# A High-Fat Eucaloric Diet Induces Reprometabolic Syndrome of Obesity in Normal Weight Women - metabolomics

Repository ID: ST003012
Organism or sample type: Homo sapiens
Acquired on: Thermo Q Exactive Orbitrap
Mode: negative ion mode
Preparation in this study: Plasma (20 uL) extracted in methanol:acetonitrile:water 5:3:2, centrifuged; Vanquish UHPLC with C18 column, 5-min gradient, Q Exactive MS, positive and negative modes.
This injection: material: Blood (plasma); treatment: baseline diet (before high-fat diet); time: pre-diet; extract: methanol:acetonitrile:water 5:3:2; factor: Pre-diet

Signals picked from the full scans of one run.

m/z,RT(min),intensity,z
361.236,2.72,3.6e5,-
69.808,2.72,2.1e5,-
581.456,2.72,2.0e5,-
419.152,2.72,1.9e5,-
67.726,2.72,1.3e5,-
176.065,2.72,8.8e4,-
258.100,2.72,1.4e5,-
246.100,2.72,1.3e5,-
205.966,2.72,1.2e5,-
332.138,2.72,1.2e5,-
154.040,2.72,1.2e5,-
238.110,2.72,1.1e5,-
178.081,2.72,9.1e4,-
775.547,2.72,8.1e4,-
265.096,2.72,7.3e4,-
125.034,2.73,3.3e5,-
140.045,2.73,3.2e5,-
166.061,2.73,2.8e5,-
149.054,2.73,1.5e5,-
263.105,2.73,1.4e5,-
139.061,2.73,1.1e5,-
100.003,2.73,1.1e5,-
124.058,2.73,1.0e5,-
253.096,2.73,9.4e4,-
182.950,2.73,9.3e4,-
113.071,2.73,9.3e4,-
123.038,2.73,8.5e4,-
463.344,2.73,1.7e5,-
557.458,2.73,1.1e5,-
389.289,2.73,1.0e5,-
740.520,2.73,8.1e4,-
160.934,2.75,2.1e5,-
116.923,2.75,1.8e5,-
449.295,2.75,1.0e5,-
387.294,2.75,8.3e4,-
785.671,2.75,8.1e4,-
207.105,2.75,6.2e4,-
375.319,2.75,1.3e5,-
688.582,2.75,9.6e4,-
817.580,2.75,8.3e4,-
819.596,2.75,7.3e4,-
171.138,2.75,6.8e4,-
97.328,2.75,6.7e4,-
831.676,2.75,6.5e4,-
156.944,2.75,5.6e4,-
521.392,2.76,1.1e5,-
587.339,2.76,1.1e5,-
365.219,2.76,1.1e5,-
465.359,2.76,9.9e4,-
403.289,2.76,8.2e4,-
669.299,2.76,8.1e4,-
752.552,2.76,8.1e4,-
566.347,2.76,7.8e4,-
240.089,2.77,1.4e5,-
214.085,2.77,9.9e4,-
221.104,2.77,9.7e4,-
240.108,2.77,8.7e4,-
256.846,2.77,1.2e5,-
377.274,2.78,1.0e5,-
375.314,2.78,9.0e4,-
429.213,2.78,7.6e4,-
190.109,2.78,1.4e5,-
281.127,2.78,1.2e5,-
184.915,2.78,1.1e5,-
211.081,2.78,1.0e5,-
203.068,2.78,9.8e4,-
172.087,2.78,8.4e4,-
571.513,2.79,1.3e5,-
832.513,2.79,5.8e4,-
135.944,2.80,6.7e4,-
433.333,2.80,7.1e4,-
810.530,2.80,5.4e4,-
201.906,2.81,1.0e5,-
106.036,2.82,4.0e5,-
197.083,2.82,3.2e5,-
123.066,2.82,2.8e5,-
192.077,2.82,2.1e5,-
116.923,2.82,1.9e5,-
258.100,2.82,1.4e5,-
209.083,2.82,1.3e5,-
238.110,2.82,1.2e5,-
209.058,2.82,1.1e5,-
212.057,2.82,1.0e5,-
189.041,2.82,1.0e5,-
185.070,2.82,1.0e5,-
106.010,2.82,1.0e5,-
205.109,2.82,9.9e4,-
108.032,2.82,8.7e4,-
217.109,2.82,8.6e4,-
128.024,2.82,8.4e4,-
277.096,2.82,8.4e4,-
135.074,2.82,8.1e4,-
125.071,2.82,7.5e4,-
184.070,2.82,7.0e4,-
228.108,2.82,6.9e4,-
164.046,2.82,4.2e5,-
178.061,2.82,4.1e5,-
94.040,2.82,4.1e5,-
199.081,2.82,1.7e5,-
77.013,2.82,1.2e5,-
139.070,2.82,8.1e4,-
229.073,2.82,6.6e4,-
106.036,2.83,3.4e5,-
415.307,2.83,1.4e5,-
154.040,2.83,1.2e5,-
259.095,2.83,9.3e4,-
146.965,2.83,8.9e4,-
176.065,2.83,8.7e4,-
121.003,2.83,8.1e4,-
186.067,2.83,7.6e4,-
188.082,2.84,7.9e4,-
401.291,2.84,9.8e4,-
775.548,2.85,5.3e4,-
161.913,2.86,1.5e5,-
113.071,2.86,1.3e5,-
75.007,2.86,1.2e5,-
112.998,2.86,1.0e5,-
178.081,2.86,9.6e4,-
162.041,2.86,9.1e4,-
127.014,2.86,6.8e4,-
521.390,2.86,9.0e4,-
657.335,2.87,8.3e4,-
140.985,2.87,1.4e5,-
217.854,2.87,1.1e5,-
785.671,2.87,8.7e4,-
207.105,2.87,8.6e4,-
688.582,2.87,7.9e4,-
536.381,2.87,6.9e4,-
216.853,2.88,3.9e5,-
135.894,2.88,1.6e5,-
144.922,2.88,1.3e5,-
194.905,2.88,1.1e5,-
149.035,2.88,9.9e4,-
188.082,2.88,9.8e4,-
72.008,2.88,9.7e4,-
129.091,2.88,9.6e4,-
132.899,2.88,9.5e4,-
271.095,2.88,9.1e4,-
449.295,2.88,8.4e4,-
126.066,2.88,8.3e4,-
141.029,2.88,7.7e4,-
190.081,2.88,7.5e4,-
163.069,2.88,6.7e4,-
106.029,2.88,6.7e4,-
415.322,2.88,9.7e4,-
116.034,2.88,8.0e4,-
752.552,2.88,7.6e4,-
587.340,2.88,7.0e4,-
615.361,2.88,6.7e4,-
110.023,2.90,1.2e5,-
169.061,2.90,6.9e4,-
215.010,2.90,8.1e4,-
521.393,2.90,7.9e4,-
253.104,2.91,8.6e4,-
540.435,2.92,1.8e5,-
178.081,2.92,8.6e4,-
614.359,2.92,1.6e5,-
473.385,2.92,1.5e5,-
232.120,2.92,8.0e4,-
75.007,2.92,7.7e4,-
810.529,2.92,6.6e4,-
375.269,2.93,1.2e5,-
594.376,2.93,8.0e4,-
116.962,2.93,5.8e4,-
299.259,2.93,8.5e4,-
535.407,2.93,7.8e4,-
201.078,2.94,4.2e5,-
115.029,2.94,3.9e5,-
174.066,2.94,3.6e5,-
278.116,2.94,3.6e5,-
279.111,2.94,3.3e5,-
230.105,2.94,3.3e5,-
257.116,2.94,2.7e5,-
180.077,2.94,2.5e5,-
282.111,2.94,2.1e5,-
213.078,2.94,1.8e5,-
203.057,2.94,1.8e5,-
232.084,2.94,1.7e5,-
217.073,2.94,1.6e5,-
192.088,2.94,1.6e5,-
231.088,2.94,1.5e5,-
140.939,2.94,1.5e5,-
212.069,2.94,1.4e5,-
235.074,2.94,1.4e5,-
209.058,2.94,1.4e5,-
203.068,2.94,1.4e5,-
303.112,2.94,1.4e5,-
277.096,2.94,1.4e5,-
206.068,2.94,1.3e5,-
267.100,2.94,1.3e5,-
185.070,2.94,1.3e5,-
224.069,2.94,1.3e5,-
256.132,2.94,1.3e5,-
265.096,2.94,1.2e5,-
228.108,2.94,1.2e5,-
317.127,2.94,1.2e5,-
141.019,2.94,1.1e5,-
217.120,2.94,1.1e5,-
280.095,2.94,1.1e5,-
213.097,2.94,1.1e5,-
309.122,2.94,1.1e5,-
131.009,2.94,1.1e5,-
101.034,2.94,1.1e5,-
185.066,2.94,1.1e5,-
139.070,2.94,1.0e5,-
168.056,2.94,9.9e4,-
220.084,2.94,9.8e4,-
244.120,2.94,9.3e4,-
211.081,2.94,9.1e4,-
162.041,2.94,9.0e4,-
153.066,2.94,8.4e4,-
804.577,2.95,1.1e5,-
817.581,2.95,8.2e4,-
141.066,2.96,1.2e5,-
211.098,2.96,7.8e4,-
534.409,2.96,3.7e5,-
392.309,2.96,2.2e5,-
767.543,2.96,1.4e5,-
182.950,2.96,1.2e5,-
740.520,2.96,1.2e5,-
702.597,2.96,1.1e5,-
832.513,2.96,1.1e5,-
65.059,2.97,1.4e5,-
337.236,2.98,3.1e5,-
269.249,2.98,1.3e5,-
807.604,2.98,1.2e5,-
417.341,2.98,2.8e5,-
65.060,2.98,2.5e5,-
588.533,2.98,8.5e4,-
65.171,2.98,6.7e4,-
315.254,2.99,2.8e5,-
533.455,2.99,2.4e5,-
573.452,2.99,1.5e5,-
353.281,2.99,9.0e4,-
729.626,2.99,1.5e5,1
116.924,3.00,4.2e5,-
116.923,3.00,3.9e5,-
722.514,3.00,3.7e5,-
180.033,3.00,2.5e5,-
158.974,3.00,1.9e5,-
559.471,3.00,1.8e5,-
447.349,3.00,1.6e5,-
861.550,3.00,1.5e5,-
775.547,3.00,1.3e5,-
752.552,3.00,1.3e5,-
836.536,3.00,1.3e5,-
117.931,3.00,1.0e5,-
293.179,3.00,9.2e4,-
87.839,3.00,9.1e4,-
220.084,3.00,8.5e4,-
265.148,3.00,3.0e5,-
312.172,3.00,2.1e5,-
886.554,3.00,1.7e5,-
473.364,3.00,1.3e5,-
810.529,3.00,1.1e5,-
96.019,3.00,9.4e4,-
96.008,3.01,3.0e5,-
379.297,3.01,1.2e5,-
75.007,3.01,1.1e5,-
70.312,3.01,2.5e5,-
203.104,3.01,1.4e5,-
100.003,3.01,1.3e5,-
245.116,3.01,1.2e5,-
121.014,3.01,9.4e4,-
209.083,3.01,8.6e4,-
110.023,3.02,1.3e5,-
160.087,3.02,1.2e5,-
284.127,3.02,1.0e5,-
363.252,3.02,2.6e5,-
242.176,3.02,2.3e5,-
756.645,3.02,1.3e5,-
340.204,3.02,1.3e5,-
751.548,3.03,4.2e5,-
349.236,3.03,3.9e5,-
228.089,3.03,3.9e5,-
151.061,3.03,2.8e5,-
79.029,3.03,2.7e5,-
193.072,3.03,2.4e5,-
226.073,3.03,1.9e5,-
341.270,3.03,1.4e5,-
145.059,3.03,1.4e5,-
236.094,3.03,1.3e5,-
213.097,3.03,1.1e5,-
116.034,3.03,8.9e4,-
199.062,3.04,1.8e5,-
792.580,3.04,1.2e5,-
194.049,3.04,1.1e5,-
716.524,3.04,4.0e5,1
885.550,3.04,3.8e5,-
835.533,3.04,3.3e5,-
611.384,3.04,3.2e5,-
774.541,3.04,2.9e5,-
313.079,3.04,1.8e5,-
389.283,3.04,1.7e5,-
591.463,3.04,1.6e5,-
540.435,3.04,1.3e5,-
818.592,3.04,1.3e5,-
71.012,3.04,1.2e5,-
375.269,3.04,1.1e5,-
767.543,3.04,1.0e5,-
329.288,3.05,1.7e5,-
189.097,3.05,9.3e4,-
141.029,3.05,8.4e4,-
248.080,3.05,8.1e4,-
140.985,3.06,1.2e5,-
285.083,3.06,1.1e5,-
116.893,3.07,1.0e5,-
137.034,3.07,2.8e5,-
241.084,3.07,2.7e5,-
701.595,3.07,2.0e5,-
326.188,3.07,1.9e5,-
296.127,3.07,1.8e5,-
176.046,3.07,1.7e5,-
224.069,3.07,1.7e5,-
362.286,3.07,1.6e5,-
112.998,3.07,1.5e5,-
344.138,3.07,1.2e5,-
121.998,3.07,1.1e5,-
140.939,3.07,1.1e5,-
447.348,3.07,1.0e5,-
201.957,3.07,8.6e4,-
612.386,3.08,1.5e5,-
804.576,3.08,1.1e5,-
657.335,3.08,1.1e5,-
740.520,3.08,1.0e5,-
389.289,3.08,1.1e5,-
227.201,3.08,8.0e4,-
228.100,3.09,4.3e5,-
134.054,3.09,3.7e5,-
176.057,3.09,3.5e5,-
179.057,3.09,2.5e5,-
152.045,3.09,2.4e5,-
222.078,3.09,2.3e5,-
154.061,3.09,1.8e5,-
134.046,3.09,1.7e5,-
270.111,3.09,1.7e5,-
612.332,3.09,1.3e5,-
256.132,3.09,1.1e5,-
334.154,3.09,1.1e5,-
116.961,3.09,1.1e5,-
215.093,3.09,1.1e5,-
346.154,3.09,1.1e5,-
238.093,3.09,1.1e5,-
139.061,3.09,1.0e5,-
106.047,3.09,1.0e5,-
551.363,3.09,8.7e4,-
175.081,3.09,8.1e4,-
189.089,3.09,2.7e5,-
238.110,3.09,9.3e4,-
785.671,3.10,9.1e4,-
194.048,3.10,8.5e4,-
613.559,3.10,7.6e4,-
779.568,3.11,1.3e5,-
271.095,3.11,9.1e4,-
140.024,3.12,9.4e4,-
366.268,3.12,7.6e4,-
229.084,3.12,4.2e5,-
255.100,3.12,3.0e5,-
100.039,3.12,2.0e5,-
108.046,3.12,2.0e5,-
164.065,3.12,1.9e5,-
267.100,3.12,1.7e5,-
217.084,3.12,1.7e5,-
493.390,3.12,1.3e5,-
259.095,3.12,1.2e5,-
139.014,3.12,9.5e4,-
186.066,3.12,7.9e4,-
187.081,3.13,3.1e5,-
185.066,3.13,1.5e5,-
256.095,3.13,1.5e5,-
473.385,3.13,1.3e5,-
449.364,3.13,7.5e4,-
137.939,3.13,8.2e4,-
533.352,3.15,3.9e5,1
84.008,3.15,3.6e5,-
593.374,3.15,2.0e5,-
93.019,3.15,1.1e5,-
285.083,3.15,1.1e5,-
702.598,3.15,9.6e4,-
116.893,3.15,9.4e4,-
491.375,3.15,9.2e4,-
240.108,3.15,7.3e4,-
84.021,3.15,1.2e5,-
110.023,3.15,1.1e5,-
295.143,3.15,9.8e4,-
168.077,3.15,8.2e4,-
91.012,3.16,1.0e5,-
106.028,3.16,9.5e4,-
84.019,3.16,1.8e5,-
159.050,3.16,1.2e5,-
228.108,3.16,7.7e4,-
425.364,3.18,2.2e5,-
106.069,3.18,1.7e5,-
213.053,3.18,1.2e5,-
594.375,3.18,1.0e5,-
176.065,3.18,9.8e4,-
116.923,3.18,3.7e5,-
135.944,3.18,2.1e5,-
671.351,3.18,1.2e5,-
140.985,3.18,1.2e5,-
